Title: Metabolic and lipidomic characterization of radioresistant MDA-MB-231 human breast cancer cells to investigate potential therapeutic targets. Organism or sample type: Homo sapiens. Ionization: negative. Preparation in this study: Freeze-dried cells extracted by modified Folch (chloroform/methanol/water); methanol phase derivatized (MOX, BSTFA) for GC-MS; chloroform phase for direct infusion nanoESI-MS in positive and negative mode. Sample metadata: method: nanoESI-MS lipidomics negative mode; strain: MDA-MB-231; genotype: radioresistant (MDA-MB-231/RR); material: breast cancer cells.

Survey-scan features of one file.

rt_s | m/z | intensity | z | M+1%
13 | 886.6 | 7.1e3 | 1 | 80
14 | 584.2 | 1.1e4 | - | -
14 | 564.9 | 1.2e4 | - | -
14 | 534.9 | 9.1e3 | - | -
14 | 747.7 | 7.6e3 | - | -
14 | 582.8 | 8.3e3 | - | -
14 | 560.9 | 7.3e3 | - | -
14 | 785.6 | 1.2e4 | - | -
14 | 885.6 | 1.1e4 | - | -
14 | 611.2 | 7.2e3 | - | -
14 | 586.4 | 9.5e3 | - | -
14 | 609.0 | 7.9e3 | - | -
14 | 787.2 | 9.2e3 | - | -
14 | 582.9 | 8.5e3 | - | -
14 | 789.5 | 7.4e3 | - | -
15 | 565.1 | 1.3e4 | - | -
15 | 718.6 | 7.4e3 | - | -
15 | 584.4 | 1.3e4 | - | -
15 | 565.5 | 1.0e4 | - | -
15 | 566.1 | 9.3e3 | - | -
15 | 747.6 | 7.4e3 | - | -
15 | 535.4 | 7.5e3 | - | -
15 | 578.2 | 7.1e3 | - | -
15 | 608.5 | 8.8e3 | - | -
15 | 585.1 | 1.7e4 | - | -
15 | 788.3 | 1.3e4 | - | -
15 | 564.6 | 1.0e4 | - | -
15 | 788.0 | 8.9e3 | - | -
15 | 610.1 | 7.3e3 | - | -
16 | 594.1 | 1.2e4 | - | -
16 | 586.4 | 8.2e3 | - | -
16 | 886.6 | 7.1e3 | - | -
16 | 535.1 | 1.1e4 | - | -
16 | 561.1 | 8.7e3 | - | -
16 | 885.6 | 1.2e4 | - | -
16 | 760.4 | 9.8e3 | 1 | 65
17 | 787.1 | 8.3e3 | - | -
17 | 563.1 | 1.9e4 | - | -
17 | 747.6 | 8.3e3 | - | -
17 | 759.9 | 8.1e3 | - | -
17 | 565.0 | 1.4e4 | - | -
17 | 885.6 | 1.2e4 | - | -
17 | 759.8 | 7.8e3 | - | -
17 | 561.9 | 8.2e3 | - | -
17 | 885.8 | 9.7e3 | - | -
17 | 610.6 | 8.1e3 | - | -
18 | 564.0 | 1.3e4 | - | -
18 | 789.6 | 7.8e3 | 1 | 76
18 | 537.0 | 1.5e4 | 1 | 40
18 | 565.0 | 1.3e4 | 1 | 54
18 | 585.8 | 1.0e4 | - | -
18 | 583.9 | 7.6e3 | - | -
18 | 562.3 | 9.2e3 | - | -
18 | 585.2 | 1.5e4 | - | -
18 | 559.1 | 7.9e3 | - | -
19 | 747.6 | 7.5e3 | - | -
19 | 789.4 | 7.4e3 | 1 | 60
19 | 536.1 | 7.3e3 | - | -
19 | 537.2 | 1.4e4 | - | -
19 | 785.5 | 1.1e4 | - | -
19 | 586.9 | 1.1e4 | - | -
19 | 534.9 | 9.2e3 | - | -
19 | 559.2 | 7.2e3 | - | -
19 | 565.3 | 1.1e4 | - | -
19 | 787.8 | 9.0e3 | - | -
19 | 886.6 | 7.1e3 | 1 | 81
20 | 787.3 | 1.0e4 | - | -
20 | 785.8 | 1.3e4 | - | -
20 | 583.1 | 8.3e3 | - | -
20 | 565.0 | 1.3e4 | - | -
20 | 564.1 | 1.3e4 | - | -
20 | 611.0 | 7.2e3 | - | -
20 | 584.2 | 1.0e4 | - | -
20 | 561.2 | 8.3e3 | - | -
20 | 609.1 | 8.1e3 | - | -
20 | 565.7 | 8.3e3 | - | -
21 | 747.6 | 9.1e3 | 1 | 73
21 | 559.0 | 7.6e3 | - | -
21 | 558.7 | 7.0e3 | - | -
21 | 788.4 | 1.4e4 | 1 | 59
21 | 535.1 | 1.0e4 | - | -
21 | 562.0 | 7.4e3 | - | -
22 | 885.6 | 1.1e4 | 1 | 34
22 | 566.1 | 9.0e3 | 1 | 59
22 | 616.1 | 7.4e3 | - | -
22 | 565.0 | 1.4e4 | - | -
22 | 760.2 | 8.8e3 | 1 | 67
22 | 587.3 | 8.0e3 | - | -
22 | 536.5 | 7.1e3 | - | -
23 | 564.2 | 1.2e4 | - | -
23 | 786.4 | 1.7e4 | - | -
23 | 587.1 | 1.0e4 | 1 | 55
23 | 886.7 | 7.2e3 | - | -
23 | 786.2 | 1.5e4 | - | -
23 | 808.0 | 7.8e3 | - | -
23 | 564.6 | 9.6e3 | - | -
23 | 610.1 | 7.5e3 | - | -
24 | 535.5 | 7.6e3 | - | -
24 | 785.2 | 7.6e3 | - | -
24 | 788.6 | 1.1e4 | - | -
24 | 885.6 | 1.3e4 | - | -
24 | 582.8 | 7.1e3 | - | -
25 | 585.2 | 1.5e4 | - | -
25 | 584.4 | 1.1e4 | - | -
25 | 760.0 | 8.3e3 | - | -
25 | 885.7 | 1.2e4 | - | -
25 | 565.4 | 1.2e4 | - | -
25 | 616.0 | 7.1e3 | - | -
25 | 594.2 | 1.1e4 | - | -
25 | 786.5 | 1.3e4 | 1 | 69
25 | 585.4 | 1.2e4 | - | -
25 | 718.6 | 7.2e3 | - | -
25 | 788.4 | 1.4e4 | - | -
25 | 566.2 | 9.0e3 | - | -
25 | 536.4 | 8.6e3 | - | -
25 | 536.2 | 8.1e3 | - | -
26 | 760.3 | 8.7e3 | 1 | 76
26 | 718.6 | 7.4e3 | - | -
26 | 788.4 | 1.5e4 | - | -
26 | 537.0 | 1.4e4 | - | -
26 | 787.8 | 8.6e3 | - | -
26 | 563.1 | 2.1e4 | 1 | 58
26 | 786.5 | 1.4e4 | - | -
26 | 747.6 | 8.6e3 | - | -
26 | 586.0 | 8.8e3 | - | -
26 | 610.4 | 7.5e3 | - | -
26 | 562.3 | 1.0e4 | - | -
26 | 586.6 | 9.9e3 | - | -
26 | 608.4 | 7.2e3 | - | -
26 | 564.2 | 1.3e4 | - | -
26 | 584.3 | 1.1e4 | - | -
27 | 564.6 | 1.3e4 | - | -
27 | 537.3 | 1.1e4 | - | -
27 | 807.6 | 9.1e3 | - | -
27 | 583.2 | 7.2e3 | - | -
27 | 587.2 | 8.8e3 | - | -
27 | 609.0 | 7.6e3 | - | -
27 | 560.7 | 7.1e3 | - | -
27 | 786.1 | 1.6e4 | - | -
27 | 537.0 | 1.2e4 | 1 | 39
28 | 565.2 | 1.3e4 | - | -
28 | 808.0 | 7.9e3 | - | -
28 | 587.0 | 1.0e4 | - | -
28 | 537.1 | 1.3e4 | - | -
28 | 747.6 | 9.4e3 | - | -
28 | 559.0 | 7.7e3 | - | -
29 | 564.0 | 1.2e4 | - | -
29 | 535.1 | 1.1e4 | - | -
29 | 563.1 | 1.9e4 | - | -
29 | 564.9 | 1.2e4 | - | -
29 | 562.2 | 1.2e4 | - | -
29 | 587.4 | 8.0e3 | - | -
29 | 608.6 | 7.6e3 | - | -
30 | 584.0 | 1.0e4 | - | -
30 | 885.6 | 1.2e4 | 1 | 46
30 | 787.7 | 7.6e3 | - | -
30 | 536.0 | 7.5e3 | - | -
30 | 788.2 | 1.4e4 | - | -
30 | 584.8 | 1.6e4 | - | -
30 | 785.9 | 1.2e4 | - | -
30 | 566.1 | 9.1e3 | - | -
30 | 561.4 | 8.2e3 | - | -
30 | 789.5 | 7.8e3 | - | -
31 | 785.6 | 1.1e4 | - | -
31 | 616.2 | 7.8e3 | - | -
31 | 748.7 | 7.0e3 | - | -
31 | 787.0 | 1.2e4 | - | -
31 | 587.0 | 1.1e4 | - | -
31 | 747.6 | 7.3e3 | - | -
31 | 885.6 | 1.2e4 | - | -
31 | 610.4 | 7.4e3 | - | -
31 | 585.9 | 9.9e3 | - | -
31 | 537.0 | 1.4e4 | - | -
31 | 559.1 | 8.0e3 | - | -
32 | 562.9 | 2.0e4 | - | -
32 | 565.1 | 1.4e4 | - | -
32 | 594.3 | 1.1e4 | 1 | 60
32 | 607.1 | 7.6e3 | - | -
32 | 536.5 | 8.4e3 | - | -
32 | 584.3 | 1.1e4 | - | -
32 | 760.4 | 1.0e4 | 1 | 66
32 | 807.9 | 8.5e3 | - | -
33 | 582.8 | 8.6e3 | - | -
33 | 582.9 | 7.7e3 | - | -
33 | 585.2 | 1.5e4 | - | -
33 | 565.0 | 1.4e4 | - | -
33 | 562.4 | 1.2e4 | - | -
33 | 586.1 | 1.1e4 | - | -
33 | 747.6 | 8.1e3 | - | -
33 | 608.2 | 7.8e3 | - | -
34 | 594.1 | 1.1e4 | 1 | 49
34 | 609.0 | 7.7e3 | - | -
34 | 564.4 | 1.3e4 | - | -
34 | 564.9 | 1.4e4 | - | -
34 | 586.9 | 9.5e3 | - | -
34 | 787.5 | 9.8e3 | - | -
35 | 566.2 | 8.8e3 | - | -
35 | 585.0 | 1.8e4 | - | -
35 | 616.0 | 7.3e3 | 1 | 51
35 | 563.1 | 2.2e4 | - | -
